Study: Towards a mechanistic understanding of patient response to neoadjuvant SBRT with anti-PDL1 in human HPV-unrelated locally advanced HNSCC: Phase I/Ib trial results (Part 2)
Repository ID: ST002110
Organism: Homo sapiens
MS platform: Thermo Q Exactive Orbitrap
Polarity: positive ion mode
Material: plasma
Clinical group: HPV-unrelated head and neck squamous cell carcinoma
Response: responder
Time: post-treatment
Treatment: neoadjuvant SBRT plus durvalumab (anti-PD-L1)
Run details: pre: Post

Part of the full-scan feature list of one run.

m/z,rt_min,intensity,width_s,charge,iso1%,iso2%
211.010,3.81,3.8e5,5,-,-,-
297.645,3.81,3.3e5,4,2,45,-
310.162,3.81,3.1e5,3,-,-,-
116.517,3.81,2.9e5,3,-,-,-
103.011,3.81,2.6e5,4,-,-,-
95.003,3.81,2.6e5,4,-,-,-
288.640,3.81,2.6e5,4,-,-,-
354.931,3.81,2.5e5,5,-,-,-
151.950,3.81,2.5e5,8,-,-,-
131.021,3.81,2.3e5,4,-,-,-
783.572,3.81,2.0e5,4,-,-,-
161.995,3.81,1.9e5,4,-,-,-
184.073,3.81,1.8e5,4,-,-,-
174.982,3.81,1.8e5,3,-,-,-
105.963,3.81,1.6e5,7,-,-,-
478.328,3.81,1.6e5,4,-,-,-
288.134,3.81,1.6e5,4,-,-,-
123.955,3.81,1.6e5,4,-,-,-
240.099,3.81,1.4e5,3,-,-,-
311.162,3.81,1.4e5,3,-,-,-
141.921,3.81,1.3e5,4,-,-,-
125.956,3.81,1.2e5,4,-,-,-
142.967,3.81,1.0e5,3,-,-,-
214.982,3.81,1.0e5,3,-,-,-
320.848,3.81,8.6e4,2,-,-,-
789.617,3.81,8.4e4,3,-,-,-
182.022,3.82,5.1e5,6,-,-,-
178.949,3.82,4.6e5,10,-,-,-
149.953,3.82,4.5e5,5,-,-,-
406.747,3.82,4.2e5,4,2,71,-
192.022,3.82,4.1e5,19,-,-,-
145.981,3.82,4.0e5,6,-,-,-
224.987,3.82,4.0e5,6,-,-,-
401.263,3.82,3.9e5,4,-,-,-
99.959,3.82,3.8e5,9,-,-,-
399.763,3.82,3.8e5,4,2,52,-
133.993,3.82,3.6e5,4,-,-,-
100.956,3.82,3.1e5,7,-,-,-
167.986,3.82,2.9e5,4,-,-,-
191.982,3.82,2.5e5,5,-,-,-
125.972,3.82,2.4e5,13,-,-,-
420.763,3.82,2.4e5,4,2,36,-
326.880,3.82,2.4e5,4,-,-,-
184.018,3.82,2.1e5,7,-,-,-
125.964,3.82,1.8e5,3,-,-,-
131.023,3.82,1.8e5,4,-,-,-
418.747,3.82,1.8e5,6,-,-,-
323.884,3.82,1.7e5,4,-,-,-
331.006,3.82,1.5e5,7,-,-,-
230.005,3.82,1.4e5,10,-,-,-
141.951,3.82,1.4e5,4,-,-,-
326.937,3.82,1.2e5,18,-,-,-
108.961,3.82,1.1e5,3,-,-,-
176.492,3.82,1.0e5,3,-,-,-
237.019,3.82,4.4e5,17,-,-,-
289.132,3.82,4.3e5,4,-,-,-
401.763,3.82,3.6e5,3,-,-,-
69.993,3.82,3.6e5,4,-,-,-
113.518,3.82,3.5e5,2,-,-,-
193.977,3.82,2.9e5,5,-,-,-
408.246,3.82,2.5e5,2,-,-,-
159.986,3.82,2.5e5,13,-,-,-
243.002,3.82,2.3e5,9,-,-,-
311.661,3.82,2.1e5,3,-,-,-
430.747,3.82,2.0e5,4,-,-,-
176.991,3.82,2.0e5,3,-,-,-
166.999,3.82,1.8e5,11,-,-,-
290.886,3.82,1.8e5,2,-,-,-
333.913,3.82,1.7e5,5,-,-,-
202.010,3.82,1.5e5,9,-,-,-
325.881,3.82,1.4e5,6,-,-,-
228.013,3.82,1.4e5,6,-,-,-
179.991,3.82,1.3e5,5,-,-,-
329.879,3.82,1.2e5,4,-,-,-
478.292,3.82,1.1e5,4,-,-,-
120.025,3.83,4.4e5,3,-,-,-
244.997,3.83,1.4e5,6,-,-,-
70.492,3.83,5.0e5,7,-,-,-
118.527,3.83,3.3e5,7,-,-,-
173.030,3.83,2.1e5,7,-,-,-
122.964,3.83,1.8e5,4,-,-,-
286.906,3.83,1.5e5,10,-,-,-
811.603,3.83,1.4e5,4,-,-,-
310.857,3.83,1.1e5,2,-,-,-
108.517,3.83,8.5e4,7,-,-,-
157.994,3.84,5.1e5,4,-,-,-
346.009,3.84,4.9e5,9,-,-,-
92.503,3.84,3.5e5,6,-,-,-
131.035,3.84,3.0e5,2,-,-,-
182.962,3.84,2.3e5,6,-,-,-
203.971,3.84,2.2e5,9,-,-,-
334.911,3.84,1.7e5,11,-,-,-
70.991,3.84,1.7e5,5,-,-,-
315.852,3.84,1.6e5,3,-,-,-
133.930,3.84,1.6e5,9,-,-,-
125.964,3.84,1.6e5,3,-,-,-
169.002,3.84,1.6e5,18,-,-,-
100.967,3.84,1.5e5,3,-,-,-
134.928,3.84,1.4e5,9,-,-,-
145.954,3.84,1.4e5,10,-,-,-
289.980,3.84,1.3e5,4,-,-,-
349.007,3.84,1.3e5,8,-,-,-
346.850,3.84,1.2e5,2,-,-,-
380.255,3.84,1.2e5,6,-,-,-
344.853,3.84,1.2e5,4,-,-,-
130.035,3.84,1.2e5,2,-,-,-
92.005,3.84,1.1e5,4,-,-,-
92.037,3.84,7.5e4,3,-,-,-
129.524,3.84,1.1e5,4,-,-,-
129.536,3.85,1.9e5,5,-,-,-
324.882,3.85,1.8e5,4,-,-,-
132.056,3.85,1.4e5,10,-,-,-
69.993,3.85,3.4e5,5,-,-,-
81.045,3.85,2.7e5,13,-,-,-
159.989,3.85,2.2e5,17,-,-,-
95.060,3.85,1.5e5,14,-,-,-
145.170,3.85,7.2e4,4,-,-,-
169.983,3.86,1.2e5,2,-,-,-
101.011,3.86,8.5e4,3,-,-,-
78.999,3.87,9.7e4,4,-,-,-
96.961,3.88,2.0e5,6,-,-,-
72.937,3.88,1.6e5,6,-,-,-
142.967,3.88,1.0e5,3,-,-,-
369.351,3.88,9.0e4,5,-,-,-
125.956,3.88,7.9e4,2,-,-,-
123.532,3.88,6.9e4,3,-,-,-
134.032,3.88,6.9e4,2,-,-,-
194.096,3.88,1.6e5,7,-,-,-
195.087,3.88,1.4e5,4,-,-,-
219.981,3.88,1.1e5,8,-,-,-
184.010,3.88,9.8e4,9,-,-,-
88.503,3.89,1.3e5,3,-,-,-
117.028,3.89,4.0e5,4,-,-,-
79.498,3.89,2.9e5,7,-,-,-
125.964,3.89,1.4e5,2,-,-,-
202.973,3.90,3.1e5,8,-,-,-
325.937,3.90,2.4e5,9,-,-,-
244.000,3.90,1.9e5,8,-,-,-
198.007,3.90,1.3e5,6,-,-,-
297.861,3.90,9.2e4,2,-,-,-
194.985,3.90,7.1e4,5,-,-,-
79.042,3.90,1.3e5,22,-,-,-
249.913,3.90,7.3e4,3,-,-,-
96.960,3.91,2.8e5,2,-,-,-
284.910,3.91,3.9e5,9,-,-,-
119.025,3.91,3.8e5,7,-,-,-
102.066,3.91,1.5e5,8,-,-,-
89.002,3.91,1.1e5,5,-,-,-
238.462,3.91,5.4e4,4,-,-,-
98.961,3.92,4.9e5,11,-,-,-
280.915,3.92,3.7e5,4,-,-,-
241.001,3.92,3.3e5,5,-,-,-
133.033,3.92,3.2e5,5,-,-,-
241.883,3.92,3.2e5,5,-,-,-
254.915,3.92,1.6e5,4,-,-,-
312.854,3.92,1.2e5,15,-,-,-
117.024,3.92,1.2e5,9,-,-,-
151.005,3.92,1.0e5,3,-,-,-
137.964,3.92,9.5e4,9,-,-,-
114.961,3.92,8.6e4,7,-,-,-
72.937,3.92,3.0e5,2,-,-,-
133.927,3.92,2.8e5,10,-,-,-
311.855,3.92,1.9e5,4,-,-,-
313.854,3.92,1.3e5,9,-,-,-
115.979,3.92,9.9e4,9,-,-,-
210.016,3.92,6.3e4,2,-,-,-
89.009,3.93,4.1e5,2,-,-,-
222.016,3.93,3.3e5,8,-,-,-
193.999,3.93,1.3e5,6,-,-,-
170.981,3.93,1.2e5,14,-,-,-
157.006,3.93,4.5e5,8,-,-,-
287.979,3.93,3.9e5,11,-,-,-
283.910,3.93,3.9e5,5,-,-,-
137.037,3.93,1.4e5,18,-,-,-
316.891,3.93,1.4e5,10,-,-,-
341.853,3.93,1.1e5,10,-,-,-
178.026,3.93,1.1e5,10,-,-,-
120.015,3.93,1.0e5,3,-,-,-
78.999,3.93,7.8e4,2,-,-,-
87.509,3.93,7.7e4,4,-,-,-
165.007,3.93,7.6e4,4,-,-,-
218.983,3.93,6.7e4,2,-,-,-
354.285,3.93,6.5e4,3,-,-,-
171.964,3.93,5.7e4,4,-,-,-
308.857,3.94,4.4e5,8,-,-,-
139.998,3.94,4.2e5,10,-,-,-
131.035,3.94,3.1e5,6,-,-,-
129.536,3.94,3.0e5,3,-,-,-
190.967,3.94,1.9e5,11,-,-,-
322.883,3.94,1.5e5,10,-,-,-
77.001,3.94,1.1e5,4,-,-,-
300.826,3.94,1.1e5,2,-,-,-
173.953,3.94,8.9e4,9,-,-,-
195.024,3.94,6.9e4,2,-,-,-
108.525,3.94,6.8e4,2,-,-,-
183.985,3.94,3.5e5,10,-,-,-
175.960,3.94,7.7e4,3,-,-,-
96.515,3.95,1.5e5,8,-,-,-
90.007,3.95,5.1e5,10,-,-,-
72.937,3.95,4.7e5,3,-,-,-
